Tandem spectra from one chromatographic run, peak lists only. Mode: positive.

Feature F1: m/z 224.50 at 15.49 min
* 149.024|100
* 214.254|74
* 205.159|52
* 159.065|28
* 165.053|25
* 220.182|22
* 177.125|22
* 133.103|21
* 209.097|20
* 145.102|18

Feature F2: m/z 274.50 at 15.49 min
* 149.023|100
* 256.300|47
* 150.026|15
* 257.305|12
* 57.070|4

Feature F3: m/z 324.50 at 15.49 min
* 279.232|100
* 307.247|66
* 312.323|63
* 269.129|40
* 314.337|37
* 277.216|37
* 297.122|29
* 295.228|28
* 59.048|27
* 280.238|23

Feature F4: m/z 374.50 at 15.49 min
* 358.295|100
* 359.298|30
* 85.029|22
* 353.205|21
* 302.188|17
* 370.293|17
* 268.263|16
* 293.190|16
* 292.201|12
* 351.193|12

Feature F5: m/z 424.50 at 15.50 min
* 414.214|100
* 415.216|29
* 416.214|21
* 376.259|17
* 409.165|16
* 417.228|10
* 409.283|10
* 421.317|7
* 419.223|7
* 410.172|6

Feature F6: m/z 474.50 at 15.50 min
* 429.298|100
* 430.303|35
* 464.280|26
* 465.300|22
* 447.308|11
* 467.277|10
* 466.296|8
* 431.303|7
* 468.303|6
* 463.252|6

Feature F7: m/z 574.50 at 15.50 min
* 464.282|100
* 569.196|39
* 567.166|37
* 564.362|36
* 465.285|33
* 482.290|27
* 568.158|22
* 561.315|21
* 563.328|20
* 559.301|16

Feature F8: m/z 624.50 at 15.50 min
* 603.317|100
* 610.183|90
* 607.348|49
* 355.070|47
* 604.327|44
* 299.143|42
* 611.185|42
* 612.184|36
* 479.238|34
* 520.245|32

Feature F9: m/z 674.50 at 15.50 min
* 659.274|100
* 459.341|100
* 651.377|56
* 441.335|54
* 652.320|54
* 668.215|45
* 165.089|44
* 661.291|44
* 280.264|43
* 653.143|41

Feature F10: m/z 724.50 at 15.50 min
* 709.310|100
* 713.304|90
* 711.381|86
* 398.246|73
* 713.087|70
* 715.263|69
* 329.145|65
* 425.148|62
* 721.384|57
* 409.154|56

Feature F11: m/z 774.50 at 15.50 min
* 414.211|100
* 764.358|74
* 769.298|54
* 729.304|33
* 765.343|28
* 758.233|25
* 376.258|24
* 766.364|23
* 769.531|22
* 415.216|21

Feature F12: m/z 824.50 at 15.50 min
* 820.443|100
* 806.559|84
* 811.462|83
* 818.483|80
* 803.472|80
* 821.429|77
* 806.455|69
* 804.466|61
* 819.425|59
* 805.471|56

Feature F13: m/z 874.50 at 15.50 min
* 861.446|100
* 855.462|54
* 866.648|48
* 856.602|47
* 853.400|44
* 859.459|43
* 862.461|41
* 851.966|35
* 858.933|34
* 120.082|34

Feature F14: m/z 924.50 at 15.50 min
* 906.268|100
* 917.426|93
* 909.413|79
* 915.455|74
* 416.220|65
* 910.791|63
* 908.523|59
* 916.474|57
* 912.484|54
* 905.334|52

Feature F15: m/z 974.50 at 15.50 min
* 503.275|100
* 962.787|71
* 416.209|61
* 954.505|60
* 962.530|59
* 962.038|58
* 951.489|57
* 971.220|55
* 963.297|55
* 574.279|55

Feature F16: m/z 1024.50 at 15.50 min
* 416.212|100
* 1016.573|69
* 1005.529|56
* 1008.457|54
* 1013.560|53
* 1012.256|53
* 1011.464|49
* 1010.446|49
* 992.078|47
* 1009.562|46

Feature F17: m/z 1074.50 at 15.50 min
* 416.210|100
* 1054.813|87
* 1052.855|82
* 1063.875|80
* 585.172|73
* 503.273|59
* 1054.014|57
* 288.159|56
* 1051.488|50
* 1072.774|47

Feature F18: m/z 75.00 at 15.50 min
* 59.050|100
* 69.045|27
* 70.063|16
* 61.034|15
* 53.003|13
* 72.081|13
* 60.050|10
* 60.081|9
* 63.994|6
* 51.021|6

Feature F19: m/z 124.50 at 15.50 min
* 118.086|100
* 58.065|57
* 59.049|27
* 65.038|19
* 72.080|16
* 73.063|15
* 121.028|15
* 55.054|12
* 59.072|11
* 119.086|11

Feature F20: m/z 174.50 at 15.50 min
* 158.151|100
* 149.022|73
* 135.043|40
* 158.099|28
* 162.112|28
* 107.050|27
* 163.041|26
* 105.070|26
* 133.061|21
* 73.065|20

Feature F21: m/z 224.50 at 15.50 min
* 149.021|100
* 205.157|94
* 214.250|82
* 220.180|43
* 165.051|39
* 159.066|33
* 203.145|31
* 93.068|28
* 207.161|26
* 91.054|23

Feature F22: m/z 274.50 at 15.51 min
* 149.024|100
* 256.302|56
* 150.026|13
* 257.307|12
* 205.088|6
* 144.175|5
* 121.029|4

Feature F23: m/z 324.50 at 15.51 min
* 279.229|100
* 307.246|67
* 312.325|43
* 295.228|30
* 59.048|26
* 297.123|24
* 269.125|24
* 280.234|23
* 308.252|20
* 317.114|20

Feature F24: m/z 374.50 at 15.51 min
* 358.295|100
* 359.298|31
* 370.296|25
* 353.209|21
* 85.029|21
* 302.186|19
* 268.262|18
* 299.220|14
* 293.189|13
* 371.307|12

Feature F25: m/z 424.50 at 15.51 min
* 414.215|100
* 415.221|34
* 376.258|18
* 416.215|16
* 409.164|14
* 409.274|13
* 421.225|8
* 421.318|8
* 411.282|7
* 417.222|7

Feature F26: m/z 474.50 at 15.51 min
* 429.303|100
* 430.308|36
* 464.286|24
* 465.301|23
* 447.312|11
* 466.311|7
* 431.307|7
* 341.017|7
* 445.122|7
* 385.311|6

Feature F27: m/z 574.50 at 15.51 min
* 464.286|100
* 465.289|37
* 567.165|31
* 569.193|25
* 482.293|25
* 564.362|23
* 563.339|20
* 517.329|17
* 561.319|17
* 568.165|17

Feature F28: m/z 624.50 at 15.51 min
* 603.325|100
* 610.190|58
* 355.072|57
* 604.331|55
* 611.188|51
* 607.345|50
* 299.139|46
* 605.337|40
* 612.183|36
* 520.251|34

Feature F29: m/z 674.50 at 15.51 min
* 459.348|100
* 441.339|98
* 659.298|94
* 280.264|68
* 652.334|58
* 663.381|56
* 669.228|56
* 667.258|50
* 657.331|45
* 165.093|45

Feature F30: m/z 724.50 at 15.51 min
* 710.361|100
* 713.293|92
* 715.231|84
* 715.327|60
* 703.368|59
* 712.339|58
* 708.367|54
* 706.378|48
* 697.240|47
* 184.072|46

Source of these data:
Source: Homo sapiens
Acquired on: TripleTOF 5600+
Clinical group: NASH with hepatocellular carcinoma
Material: serum
Method: SWATH positive mode
Project: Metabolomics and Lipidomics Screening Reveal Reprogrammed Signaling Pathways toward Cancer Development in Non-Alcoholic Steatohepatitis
